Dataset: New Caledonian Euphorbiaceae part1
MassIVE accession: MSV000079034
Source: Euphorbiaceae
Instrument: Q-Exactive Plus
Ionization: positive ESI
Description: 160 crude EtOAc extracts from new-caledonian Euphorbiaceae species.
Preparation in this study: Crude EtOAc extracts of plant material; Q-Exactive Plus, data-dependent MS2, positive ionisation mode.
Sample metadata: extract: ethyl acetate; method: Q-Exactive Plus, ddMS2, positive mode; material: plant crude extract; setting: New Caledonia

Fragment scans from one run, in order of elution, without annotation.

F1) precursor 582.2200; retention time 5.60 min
227.1065 | 17; 228.1099 | 4; 255.1014 | 100; 256.1049 | 28; 269.1170 | 4; 283.0962 | 14; 284.1006 | 8; 295.0963 | 7; 297.1118 | 5; 298.1192 | 11; 299.1245 | 7

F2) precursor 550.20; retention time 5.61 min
213.0911 | 5; 227.1067 | 30; 228.1101 | 9; 238.0989 | 4; 239.1065 | 15; 240.1103 | 4; 241.0860 | 36; 242.0896 | 12; 255.1017 | 54; 256.1051 | 17; 267.1017 | 12; 268.1063 | 5; 281.1172 | 17; 282.1206 | 7; 283.0965 | 18; 284.1000 | 6; 295.0966 | 100; 296.1000 | 40

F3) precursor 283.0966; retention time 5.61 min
240.0782 | 27; 241.0821 | 3; 255.1017 | 100; 256.1052 | 12; 283.0966 | 27

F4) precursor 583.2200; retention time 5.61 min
227.1068 | 20; 228.1103 | 16; 255.1018 | 100; 256.1052 | 95; 257.1080 | 20; 268.1062 | 3; 269.1169 | 4; 270.1205 | 4; 283.0968 | 12; 284.1007 | 13; 285.1055 | 7; 295.0967 | 6; 296.1002 | 7; 297.1108 | 5; 298.1183 | 11; 299.1241 | 12; 300.1288 | 6

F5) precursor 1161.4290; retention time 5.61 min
227.1069 | 7; 255.1019 | 100; 256.1053 | 9; 283.0968 | 24; 284.1018 | 5; 295.0968 | 8; 297.1125 | 11; 298.1200 | 11; 299.1271 | 6

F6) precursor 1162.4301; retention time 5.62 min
227.1070 | 7; 255.1019 | 100; 256.1052 | 21; 283.0968 | 21; 284.1012 | 7; 295.0968 | 9; 297.1125 | 11; 298.1193 | 11; 299.1267 | 7

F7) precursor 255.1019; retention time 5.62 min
195.0808 | 5; 196.0884 | 3; 209.0966 | 4; 212.0834 | 10; 227.1070 | 100; 228.1104 | 12; 240.0784 | 31; 241.0826 | 5; 255.1019 | 88

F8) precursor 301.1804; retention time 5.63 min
55.0551 | 27; 73.0656 | 22; 81.0706 | 12; 115.0758 | 28; 121.0652 | 31; 171.0807 | 29; 173.0965 | 22; 185.0965 | 100; 186.1005 | 10; 187.1121 | 23; 199.1123 | 18; 225.1277 | 18; 227.1076 | 41; 227.1431 | 50; 241.1589 | 12; 251.1434 | 16; 269.1540 | 21; 301.1812 | 10

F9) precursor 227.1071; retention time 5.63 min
185.0965 | 100; 186.0998 | 10; 199.1122 | 5; 227.1071 | 58

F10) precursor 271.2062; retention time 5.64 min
55.0550 | 6; 81.0705 | 4; 83.0497 | 100; 84.0530 | 3; 105.0702 | 10; 119.0859 | 3; 131.0856 | 21; 145.1014 | 6; 171.1169 | 20; 173.1326 | 78; 174.1360 | 8; 228.1096 | 3

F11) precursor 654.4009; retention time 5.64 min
55.0550 | 3; 115.0757 | 12; 171.0810 | 7; 173.0964 | 9; 185.0962 | 100; 187.1121 | 3; 199.1124 | 8; 213.0918 | 6; 225.1275 | 3; 227.1069 | 84; 227.1409 | 15; 228.1102 | 8; 241.1231 | 4; 245.1175 | 3; 251.1437 | 6; 269.1540 | 13; 301.1803 | 10; 339.1930 | 27

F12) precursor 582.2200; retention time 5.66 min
227.1064 | 18; 228.1101 | 4; 255.1013 | 100; 256.1049 | 30; 267.1011 | 3; 269.1168 | 8; 283.0961 | 13; 284.1003 | 9; 285.1096 | 4; 295.0960 | 7; 297.1115 | 5; 298.1190 | 11; 299.1241 | 8

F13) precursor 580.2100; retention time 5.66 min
227.1064 | 12; 255.1013 | 100; 256.1072 | 6; 269.1169 | 9; 283.0962 | 40; 284.1009 | 5; 295.0960 | 7; 297.1120 | 5; 298.1196 | 32; 299.1251 | 5

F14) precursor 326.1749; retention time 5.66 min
188.0705 | 5; 266.1173 | 100; 267.1206 | 12; 308.1643 | 68; 309.1674 | 11

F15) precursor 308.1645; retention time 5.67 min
188.0707 | 4; 266.1175 | 100; 267.1207 | 12; 308.1645 | 37

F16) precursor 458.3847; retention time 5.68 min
56.0501 | 4; 57.0706 | 4; 60.0451 | 100; 69.0704 | 4; 74.0607 | 4; 81.0705 | 5; 83.0861 | 4; 95.0859 | 7; 97.1017 | 4; 109.1015 | 4; 184.1333 | 16; 202.1438 | 39; 252.2692 | 5; 264.2687 | 6; 270.2790 | 8; 282.2794 | 32; 283.2827 | 5; 300.2896 | 17

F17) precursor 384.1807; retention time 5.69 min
106.0654 | 25; 120.0445 | 11; 121.1014 | 15; 132.0444 | 41; 133.1011 | 10; 145.1012 | 6; 146.0599 | 5; 150.0548 | 6; 174.0551 | 9; 236.1068 | 23; 245.1195 | 11; 252.1017 | 7; 260.1433 | 26; 264.1017 | 8; 278.1541 | 7; 306.1486 | 100; 307.1516 | 16; 324.1594 | 11

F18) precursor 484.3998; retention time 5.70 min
56.0502 | 5; 60.0451 | 100; 67.0549 | 6; 69.0704 | 6; 74.0606 | 8; 81.0704 | 8; 83.0860 | 5; 86.0605 | 4; 95.0859 | 11; 97.1016 | 4; 109.1014 | 8; 121.1013 | 6; 198.1488 | 21; 216.1594 | 47; 294.1487 | 9; 294.2789 | 16; 312.1602 | 4; 312.2893 | 11

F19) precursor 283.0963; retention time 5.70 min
240.0779 | 30; 241.0820 | 4; 255.1014 | 100; 256.1047 | 12; 283.0963 | 28

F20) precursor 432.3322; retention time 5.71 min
70.0658 | 12; 84.0450 | 17; 86.0607 | 4; 98.0605 | 100; 110.0604 | 5; 112.0758 | 4; 128.0710 | 4; 140.0707 | 18; 158.0813 | 22; 176.0919 | 7; 306.2782 | 5; 324.2901 | 5; 336.2903 | 5; 348.2911 | 3; 354.3005 | 17; 396.3111 | 14; 414.3219 | 5

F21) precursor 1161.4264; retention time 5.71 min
227.1069 | 6; 237.0912 | 3; 255.1018 | 97; 256.1056 | 10; 265.0861 | 6; 269.1175 | 13; 283.0968 | 100; 284.1007 | 22; 285.1112 | 3; 295.0967 | 7; 297.1124 | 55; 298.1198 | 69; 299.1248 | 16

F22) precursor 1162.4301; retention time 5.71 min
227.1069 | 7; 237.0913 | 4; 255.1018 | 100; 256.1054 | 23; 265.0861 | 6; 267.1018 | 3; 269.1175 | 15; 270.1208 | 3; 283.0968 | 65; 284.1006 | 28; 285.1082 | 5; 295.0968 | 8; 297.1124 | 60; 298.1192 | 60; 299.1245 | 22; 300.1285 | 3

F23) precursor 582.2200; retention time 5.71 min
209.0965 | 4; 227.1069 | 16; 228.1100 | 4; 237.0913 | 7; 239.1067 | 4; 255.1019 | 100; 256.1057 | 27; 265.0862 | 9; 267.1018 | 4; 269.1175 | 22; 270.1210 | 5; 283.0969 | 19; 284.1018 | 10; 285.1106 | 3; 295.0969 | 7; 297.1125 | 29; 298.1195 | 39; 299.1245 | 13

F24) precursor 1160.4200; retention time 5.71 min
227.1069 | 4; 255.1019 | 69; 265.0861 | 4; 269.1176 | 8; 283.0969 | 100; 284.1011 | 10; 295.0968 | 5; 297.1125 | 38; 298.1201 | 63; 299.1255 | 7

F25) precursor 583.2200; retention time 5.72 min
227.1070 | 18; 228.1105 | 17; 237.0916 | 7; 238.0948 | 8; 255.1020 | 100; 256.1054 | 96; 257.1085 | 23; 265.0861 | 9; 266.0899 | 9; 269.1176 | 23; 270.1209 | 22; 283.0970 | 17; 284.1009 | 21; 285.1060 | 10; 297.1124 | 26; 298.1180 | 54; 299.1233 | 39; 300.1273 | 11

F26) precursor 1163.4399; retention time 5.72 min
227.1071 | 9; 237.0914 | 4; 255.1022 | 100; 256.1057 | 42; 257.1085 | 6; 265.0864 | 7; 267.1022 | 4; 269.1177 | 16; 270.1210 | 7; 283.0972 | 44; 284.1012 | 27; 285.1067 | 9; 295.0973 | 9; 296.1004 | 4; 297.1128 | 62; 298.1186 | 65; 299.1241 | 28; 300.1282 | 6

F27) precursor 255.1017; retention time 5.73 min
195.0806 | 5; 196.0880 | 3; 209.0963 | 5; 212.0833 | 11; 224.0833 | 5; 227.1069 | 85; 228.1102 | 11; 240.0783 | 59; 241.0824 | 8; 255.1018 | 100

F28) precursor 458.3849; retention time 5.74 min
56.0502 | 5; 60.0451 | 100; 69.0705 | 5; 74.0607 | 5; 81.0703 | 6; 83.0861 | 5; 95.0860 | 13; 97.1014 | 6; 109.1016 | 8; 121.1014 | 5; 184.1333 | 15; 202.1438 | 38; 264.2682 | 5; 270.2786 | 6; 282.2790 | 29; 283.2828 | 5; 300.2897 | 16; 308.1634 | 5

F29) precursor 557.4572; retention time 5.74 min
55.0550 | 38; 67.0549 | 61; 69.0705 | 55; 81.0704 | 100; 83.0861 | 42; 93.0704 | 43; 95.0860 | 92; 105.0702 | 56; 109.1015 | 54; 119.0858 | 77; 123.1172 | 34; 131.0856 | 37; 133.1012 | 34; 145.1013 | 37; 147.1168 | 34; 161.1324 | 40; 175.1481 | 45; 557.4570 | 69

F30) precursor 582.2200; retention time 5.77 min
209.0963 | 4; 227.1068 | 16; 229.1227 | 8; 237.0914 | 7; 239.1068 | 4; 255.1017 | 100; 256.1054 | 29; 265.0860 | 9; 267.1016 | 4; 269.1172 | 23; 270.1208 | 6; 283.0965 | 20; 284.1010 | 12; 285.1100 | 4; 295.0968 | 6; 297.1123 | 29; 298.1191 | 38; 299.1240 | 14

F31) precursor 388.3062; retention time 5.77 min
56.0502 | 15; 57.0707 | 19; 58.0659 | 14; 69.0705 | 13; 72.0450 | 33; 74.0607 | 35; 81.0705 | 15; 83.0861 | 19; 84.0449 | 100; 86.0606 | 55; 95.0860 | 20; 97.1016 | 14; 102.0554 | 88; 114.0553 | 40; 118.0502 | 53; 340.2845 | 32; 353.2925 | 17; 388.3056 | 25

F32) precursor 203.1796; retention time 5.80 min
69.0705 | 14; 81.0704 | 28; 91.0546 | 10; 93.0704 | 11; 95.0859 | 51; 105.0702 | 57; 107.0858 | 26; 109.1014 | 45; 119.0857 | 36; 121.1013 | 24; 123.1169 | 9; 133.1012 | 46; 135.1167 | 6; 147.1167 | 100; 148.1199 | 8; 161.1325 | 30; 175.1480 | 15; 203.1794 | 97

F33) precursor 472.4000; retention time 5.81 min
56.0502 | 5; 60.0451 | 100; 67.0549 | 4; 69.0704 | 5; 74.0606 | 6; 81.0704 | 5; 83.0859 | 4; 95.0859 | 6; 109.1013 | 6; 198.1488 | 20; 216.1593 | 52; 217.1626 | 5; 252.2684 | 5; 264.2682 | 5; 270.2787 | 8; 282.2789 | 33; 283.2826 | 5; 300.2895 | 17

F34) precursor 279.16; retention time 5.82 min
55.0549 | 13; 67.0549 | 83; 69.0705 | 11; 81.0704 | 100; 83.0860 | 10; 93.0703 | 11; 95.0859 | 89; 107.0858 | 10; 109.1014 | 33; 121.1013 | 11; 123.0442 | 10; 123.1170 | 14; 135.1168 | 11; 137.1326 | 9; 149.0596 | 9; 163.0755 | 11; 167.0338 | 34; 177.0547 | 10

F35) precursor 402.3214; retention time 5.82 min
57.0706 | 7; 69.0705 | 6; 70.0657 | 8; 81.0703 | 7; 84.0448 | 14; 86.0604 | 7; 95.0859 | 9; 98.0604 | 100; 114.0551 | 9; 116.0708 | 8; 128.0706 | 31; 306.2789 | 12; 324.2896 | 8; 336.2894 | 40; 354.3000 | 28; 366.3003 | 19; 384.3108 | 44; 385.3140 | 8

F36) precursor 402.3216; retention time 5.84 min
70.0657 | 9; 84.0449 | 14; 86.0605 | 12; 95.0859 | 9; 98.0604 | 100; 99.0637 | 9; 114.0552 | 10; 116.0708 | 10; 128.0707 | 29; 306.2786 | 10; 336.2895 | 29; 337.2931 | 16; 354.3003 | 18; 355.3033 | 9; 366.3004 | 16; 367.3034 | 8; 384.3109 | 27; 385.3142 | 17

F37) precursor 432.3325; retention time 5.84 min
69.0704 | 4; 70.0657 | 10; 74.0605 | 4; 84.0448 | 10; 98.0604 | 100; 99.0637 | 3; 110.0601 | 4; 128.0704 | 3; 140.0704 | 11; 158.0811 | 15; 176.0916 | 6; 306.2786 | 5; 324.2892 | 4; 336.2886 | 4; 354.2997 | 15; 366.2990 | 4; 396.3104 | 12; 414.3195 | 4

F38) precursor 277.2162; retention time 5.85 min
67.0549 | 37; 69.0706 | 19; 71.0862 | 45; 79.0548 | 52; 81.0705 | 60; 83.0862 | 15; 91.0547 | 17; 93.0704 | 100; 95.0860 | 45; 99.0809 | 17; 105.0703 | 22; 107.0859 | 77; 121.1014 | 68; 135.1170 | 84; 149.1326 | 26; 151.1117 | 16; 179.1431 | 17; 277.2165 | 29

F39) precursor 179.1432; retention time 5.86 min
55.0550 | 20; 67.0549 | 84; 69.0706 | 19; 79.0548 | 56; 81.0341 | 17; 81.0705 | 100; 83.0497 | 38; 83.0861 | 23; 91.0547 | 46; 93.0704 | 45; 95.0860 | 89; 97.0653 | 40; 105.0703 | 26; 109.1016 | 18; 119.0858 | 41; 133.1014 | 29; 161.1326 | 24; 179.1432 | 80

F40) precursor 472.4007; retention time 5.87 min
56.0503 | 5; 60.0452 | 100; 67.0549 | 4; 69.0707 | 5; 74.0607 | 6; 81.0704 | 5; 95.0861 | 6; 109.1016 | 4; 198.1492 | 19; 199.1529 | 4; 216.1597 | 43; 217.1632 | 11; 264.2687 | 4; 270.2791 | 5; 282.2795 | 24; 283.2828 | 11; 300.2900 | 14; 301.2931 | 5

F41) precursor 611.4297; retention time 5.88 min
66.9559 | 3; 81.0701 | 4; 95.0859 | 5; 109.1013 | 4; 114.0910 | 5; 133.1014 | 4; 176.0702 | 3; 255.1018 | 10; 283.0954 | 3; 285.1110 | 3; 308.1654 | 23; 317.2091 | 100; 318.2107 | 12; 326.1750 | 4; 332.1827 | 3; 335.2069 | 79; 336.2092 | 19; 353.2169 | 17

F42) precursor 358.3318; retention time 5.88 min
56.0502 | 6; 57.0706 | 5; 60.0451 | 100; 67.0548 | 4; 69.0705 | 5; 81.0703 | 5; 83.0861 | 5; 88.0762 | 19; 95.0859 | 6; 97.1015 | 4; 102.0917 | 42; 252.2689 | 5; 264.2675 | 4; 270.2791 | 6; 282.2791 | 24; 300.2899 | 12; 322.3110 | 4; 335.2081 | 8

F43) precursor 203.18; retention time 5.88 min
67.0549 | 7; 69.0705 | 12; 81.0704 | 30; 91.0547 | 8; 93.0703 | 11; 95.0859 | 50; 105.0702 | 48; 107.0858 | 23; 109.1015 | 38; 119.0857 | 35; 121.1014 | 20; 123.1170 | 10; 133.1013 | 41; 147.1168 | 100; 161.0963 | 7; 161.1325 | 28; 175.1482 | 13; 203.1794 | 94

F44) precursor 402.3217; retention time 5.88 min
57.0707 | 9; 60.0451 | 8; 70.0658 | 9; 81.0706 | 10; 84.0450 | 17; 95.0860 | 12; 98.0605 | 100; 114.0557 | 9; 116.0710 | 9; 128.0708 | 28; 146.0808 | 8; 306.2801 | 13; 336.2900 | 35; 337.2933 | 8; 354.3008 | 27; 366.3006 | 22; 384.3113 | 46; 385.3147 | 8

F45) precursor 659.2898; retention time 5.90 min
162.0549 | 6; 174.0551 | 4; 188.0709 | 4; 202.0864 | 4; 252.1018 | 12; 254.1177 | 4; 294.1489 | 100; 295.1523 | 10; 312.1595 | 23; 341.1720 | 3

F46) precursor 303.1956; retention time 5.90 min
55.0550 | 29; 69.0705 | 52; 81.0704 | 26; 95.0858 | 21; 109.1017 | 21; 115.0756 | 35; 121.1015 | 20; 147.0807 | 20; 159.0805 | 31; 161.0961 | 69; 173.0961 | 100; 175.1117 | 47; 185.0960 | 20; 187.1118 | 57; 201.0916 | 34; 215.1069 | 28; 229.1223 | 42; 229.1584 | 20

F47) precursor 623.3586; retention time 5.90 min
55.0550 | 70; 69.0707 | 45; 81.0706 | 51; 95.0858 | 47; 107.0861 | 46; 115.0756 | 100; 119.0856 | 47; 121.1014 | 57; 145.1015 | 48; 157.1014 | 73; 161.0961 | 52; 173.0959 | 65; 185.0966 | 87; 187.1121 | 51; 199.1117 | 95; 211.1124 | 49; 223.1122 | 50; 227.1070 | 49

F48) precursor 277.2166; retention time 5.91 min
55.0550 | 15; 67.0549 | 27; 69.0705 | 18; 79.0548 | 50; 81.0704 | 41; 83.0861 | 14; 91.0547 | 13; 93.0703 | 100; 95.0860 | 33; 105.0703 | 18; 107.0859 | 58; 119.0857 | 17; 121.1014 | 36; 133.1015 | 13; 135.1169 | 40; 147.1169 | 15; 149.1325 | 22; 277.2163 | 17

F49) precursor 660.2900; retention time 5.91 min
162.0551 | 7; 174.0550 | 5; 188.0706 | 4; 202.0862 | 4; 252.1020 | 13; 254.1176 | 4; 294.1488 | 100; 295.1522 | 27; 312.1594 | 22; 313.1629 | 5

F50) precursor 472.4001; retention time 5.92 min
56.0502 | 5; 60.0451 | 100; 69.0705 | 6; 74.0607 | 7; 81.0704 | 7; 83.0861 | 6; 95.0859 | 9; 97.1018 | 6; 107.0858 | 6; 109.1014 | 7; 184.1336 | 7; 198.1489 | 13; 202.1437 | 12; 216.1595 | 34; 282.2789 | 19; 296.2950 | 13; 300.2898 | 12; 314.3055 | 6

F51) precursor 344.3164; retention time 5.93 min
56.0502 | 4; 60.0451 | 13; 74.0607 | 100; 88.0762 | 11; 106.0868 | 4; 283.2628 | 4; 296.2951 | 4; 321.2275 | 3

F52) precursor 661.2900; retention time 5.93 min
121.1014 | 3; 162.0550 | 7; 174.0554 | 5; 188.0714 | 3; 202.0863 | 5; 252.1022 | 13; 253.1062 | 4; 254.1178 | 5; 294.1490 | 100; 295.1524 | 37; 296.1562 | 6; 312.1597 | 26; 313.1629 | 10

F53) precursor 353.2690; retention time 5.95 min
57.0342 | 40; 57.0706 | 68; 67.0549 | 57; 69.0705 | 30; 71.0861 | 78; 81.0704 | 83; 83.0860 | 24; 93.0704 | 23; 95.0859 | 100; 97.1015 | 16; 107.0857 | 16; 109.1015 | 51; 121.1013 | 31; 123.1170 | 16; 141.1275 | 29; 169.1586 | 61; 183.1380 | 98; 251.2369 | 19

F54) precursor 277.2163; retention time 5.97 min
55.0549 | 31; 67.0548 | 77; 69.0704 | 70; 79.0547 | 69; 81.0340 | 75; 81.0703 | 82; 91.0545 | 34; 93.0702 | 100; 95.0495 | 73; 95.0859 | 42; 105.0701 | 37; 107.0858 | 65; 109.1014 | 35; 119.0856 | 30; 133.1012 | 39; 151.1116 | 41; 165.1273 | 32; 277.2160 | 51

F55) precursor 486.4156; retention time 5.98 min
56.0501 | 7; 60.0451 | 100; 67.0549 | 4; 69.0704 | 6; 74.0606 | 11; 81.0704 | 9; 83.0859 | 6; 95.0860 | 9; 109.1013 | 5; 168.1385 | 6; 212.1644 | 36; 230.1750 | 76; 231.1784 | 8; 252.2687 | 5; 264.2686 | 5; 270.2784 | 6; 282.2789 | 28; 300.2897 | 14

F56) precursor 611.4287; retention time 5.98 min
317.2091 | 100; 318.2143 | 10; 335.2068 | 99; 336.2097 | 15; 353.2174 | 28

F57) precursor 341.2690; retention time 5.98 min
55.0550 | 46; 57.0706 | 37; 67.0549 | 27; 69.0705 | 100; 71.0861 | 21; 81.0704 | 59; 83.0860 | 89; 93.0703 | 18; 95.0859 | 60; 97.1015 | 66; 107.0860 | 20; 109.1014 | 41; 111.1171 | 18; 119.0856 | 22; 121.1014 | 19; 123.1173 | 19; 133.1012 | 26; 147.1169 | 18

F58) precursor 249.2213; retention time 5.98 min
55.0549 | 36; 67.0548 | 65; 69.0705 | 81; 79.0548 | 33; 81.0340 | 100; 81.0704 | 78; 83.0497 | 32; 83.0860 | 22; 93.0702 | 35; 95.0495 | 65; 95.0859 | 50; 97.1016 | 24; 107.0857 | 33; 109.1015 | 33; 133.1012 | 35; 151.1117 | 66; 165.1273 | 25; 249.2213 | 47

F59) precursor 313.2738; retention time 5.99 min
55.0549 | 8; 57.0342 | 29; 57.0706 | 100; 67.0549 | 13; 69.0705 | 16; 71.0861 | 69; 81.0704 | 23; 83.0860 | 19; 85.1017 | 40; 89.0601 | 7; 91.0545 | 4; 95.0859 | 38; 97.1016 | 11; 103.0758 | 4; 109.1014 | 17; 123.1172 | 5; 313.2735 | 12

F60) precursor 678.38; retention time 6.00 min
347.0950 | 7; 515.3195 | 100; 516.3229 | 43; 517.3251 | 5; 678.3758 | 63

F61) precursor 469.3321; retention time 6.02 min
95.0860 | 17; 107.0859 | 18; 109.1016 | 15; 119.0859 | 34; 121.1015 | 15; 133.1014 | 13; 135.1169 | 11; 159.1170 | 13; 161.1327 | 14; 163.1483 | 18; 175.1483 | 97; 177.1638 | 13; 187.1482 | 15; 189.1639 | 100; 195.1382 | 17; 201.1640 | 13; 203.1434 | 26; 217.1590 | 22

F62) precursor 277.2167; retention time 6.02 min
57.0706 | 40; 67.0548 | 79; 69.0705 | 62; 79.0547 | 60; 81.0340 | 50; 81.0704 | 85; 91.0547 | 30; 93.0703 | 100; 95.0495 | 51; 95.0859 | 56; 105.0702 | 34; 107.0858 | 63; 109.1015 | 33; 121.1014 | 33; 133.1013 | 31; 135.1168 | 31; 151.1116 | 32; 277.2160 | 40

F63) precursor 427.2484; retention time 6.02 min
55.0550 | 16; 67.0548 | 15; 69.0705 | 23; 81.0704 | 26; 83.0860 | 24; 85.0652 | 32; 93.0702 | 18; 95.0858 | 22; 99.0808 | 13; 105.0702 | 32; 111.0806 | 68; 119.0857 | 14; 129.0909 | 27; 157.1013 | 24; 159.1168 | 100; 161.1322 | 22; 169.1013 | 15; 195.1169 | 14

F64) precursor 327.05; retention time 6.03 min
79.0546 | 4; 108.0571 | 3; 121.0649 | 5; 135.0441 | 4; 143.0258 | 81; 144.0290 | 4; 155.0256 | 4; 155.9986 | 3; 156.0335 | 100; 157.0368 | 5; 171.0206 | 31; 241.0857 | 5; 242.0931 | 4; 256.1091 | 24; 257.1161 | 16; 277.0622 | 4; 292.0858 | 15; 327.0536 | 8

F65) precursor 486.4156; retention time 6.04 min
56.0502 | 5; 57.0706 | 5; 60.0451 | 100; 63.8868 | 5; 69.0704 | 5; 74.0606 | 7; 81.0704 | 5; 83.0860 | 5; 95.0859 | 6; 109.1015 | 5; 198.1488 | 21; 216.1594 | 52; 217.1624 | 4; 278.2839 | 5; 284.2945 | 7; 296.2946 | 29; 297.2979 | 5; 314.3051 | 16

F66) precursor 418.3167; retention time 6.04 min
57.0706 | 19; 69.0340 | 13; 69.0704 | 10; 71.0861 | 13; 72.0450 | 15; 74.0606 | 10; 81.0704 | 17; 83.0859 | 10; 95.0859 | 21; 98.0604 | 19; 99.0443 | 35; 109.1013 | 9; 114.0551 | 22; 132.0655 | 14; 144.0655 | 19; 352.2842 | 12; 383.3027 | 100; 384.3060 | 17

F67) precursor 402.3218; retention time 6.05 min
57.0705 | 5; 84.0448 | 10; 86.0604 | 6; 87.0445 | 4; 95.0858 | 5; 98.0603 | 30; 100.0759 | 7; 102.0552 | 7; 114.0552 | 5; 116.0708 | 4; 128.0706 | 9; 146.0811 | 16; 283.2629 | 100; 284.2662 | 14; 336.2896 | 12; 354.2999 | 10; 366.3002 | 8; 384.3106 | 14

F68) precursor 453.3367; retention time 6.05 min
63.9609 | 42; 95.0858 | 56; 107.0858 | 37; 109.1014 | 45; 119.0858 | 74; 121.1012 | 46; 133.1010 | 48; 147.1167 | 36; 159.1169 | 30; 161.1327 | 32; 175.1478 | 37; 187.1480 | 89; 189.1637 | 56; 201.1637 | 100; 203.1792 | 47; 205.1583 | 32; 215.1790 | 36; 407.3315 | 48

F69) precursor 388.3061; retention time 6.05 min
58.0658 | 15; 86.0605 | 45; 88.0397 | 4; 102.0553 | 8; 104.0709 | 3; 118.0500 | 3; 130.0499 | 4; 132.0655 | 100; 133.0692 | 3; 287.1273 | 4; 329.1744 | 8

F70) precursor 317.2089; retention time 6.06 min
60.0450 | 17; 139.8456 | 4; 167.1953 | 3; 196.9743 | 6; 219.9902 | 4; 287.1607 | 5; 317.2083 | 100

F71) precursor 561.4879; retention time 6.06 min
55.0549 | 21; 57.0706 | 28; 67.0548 | 58; 69.0704 | 43; 71.0861 | 16; 81.0703 | 96; 83.0860 | 42; 93.0704 | 21; 95.0859 | 100; 97.1015 | 36; 107.0858 | 24; 109.1014 | 54; 119.0856 | 21; 121.1012 | 28; 123.1170 | 27; 133.1011 | 15; 135.1169 | 24; 173.1321 | 14

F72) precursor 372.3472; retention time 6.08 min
56.0502 | 6; 57.0705 | 6; 60.0451 | 100; 67.0548 | 4; 69.0705 | 5; 74.0606 | 14; 81.0704 | 6; 83.0860 | 6; 95.0859 | 6; 97.1015 | 4; 116.0707 | 12; 116.1071 | 41; 252.2684 | 4; 264.2683 | 6; 270.2786 | 8; 282.2789 | 28; 283.2638 | 4; 300.2895 | 11

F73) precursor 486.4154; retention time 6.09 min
56.0502 | 5; 57.0706 | 4; 60.0451 | 100; 67.0548 | 4; 69.0705 | 6; 74.0607 | 6; 81.0704 | 4; 83.0861 | 5; 95.0860 | 7; 109.1015 | 6; 198.1490 | 20; 216.1596 | 50; 266.2842 | 4; 278.2845 | 5; 284.2953 | 6; 296.2950 | 29; 297.2995 | 5; 314.3055 | 16

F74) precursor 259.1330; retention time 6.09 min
105.0702 | 8; 109.0651 | 17; 121.0650 | 8; 122.0728 | 82; 137.0597 | 36; 143.0856 | 6; 147.1168 | 6; 161.1323 | 8; 173.1324 | 6; 199.1118 | 11; 199.1485 | 5; 212.0833 | 17; 213.1640 | 7; 226.0988 | 11; 227.1065 | 19; 231.1380 | 7; 244.1093 | 32; 259.1329 | 100
